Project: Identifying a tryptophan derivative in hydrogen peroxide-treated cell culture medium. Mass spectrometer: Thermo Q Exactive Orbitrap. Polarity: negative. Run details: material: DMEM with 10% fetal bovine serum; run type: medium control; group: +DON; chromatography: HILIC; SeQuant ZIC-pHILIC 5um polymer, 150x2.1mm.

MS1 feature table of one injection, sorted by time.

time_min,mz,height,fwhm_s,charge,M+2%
5.76,207.139,3.0e4,170,-,-
5.76,294.111,2.9e4,43,-,-
5.76,191.076,2.9e4,45,-,-
5.76,273.111,2.8e4,37,-,-
5.76,235.074,2.5e4,15,-,-
5.76,242.116,2.4e4,13,-,-
5.76,284.127,2.3e4,53,-,-
5.76,280.096,2.3e4,11,-,-
5.76,105.032,2.3e4,13,-,-
5.79,121.028,8.0e4,60,-,-
5.79,79.029,5.8e4,33,-,-
5.79,128.941,5.1e4,18,-,-
5.79,217.119,3.5e4,46,-,-
5.79,258.111,3.1e4,38,-,-
5.79,206.104,2.7e4,45,-,-
5.83,147.075,3.2e4,45,-,-
5.83,190.062,2.9e4,44,-,-
5.83,162.086,2.3e4,19,-,-
5.86,185.046,3.8e4,46,-,-
5.86,96.019,3.7e4,41,-,-
5.86,162.041,3.5e4,40,-,-
5.86,135.043,2.9e4,13,-,-
5.86,109.060,2.9e4,48,-,-
5.86,68.024,2.6e4,46,-,-
5.86,202.081,2.3e4,11,-,-
5.91,122.054,5.2e4,45,-,-
5.91,119.043,4.0e4,32,-,-
5.93,119.024,1.1e5,34,-,-
5.93,107.015,1.1e5,12,-,-
5.93,89.013,1.0e5,33,-,-
5.93,155.035,9.8e4,40,-,-
5.93,132.039,8.9e4,39,-,-
5.93,159.030,7.0e4,33,-,-
5.93,123.030,6.7e4,42,-,-
5.93,149.082,6.5e4,40,-,-
5.93,115.029,6.0e4,40,-,-
5.93,199.062,5.8e4,40,-,-
5.93,242.013,5.7e4,20,-,-
5.93,215.068,5.3e4,40,-,-
5.93,207.088,5.2e4,33,-,-
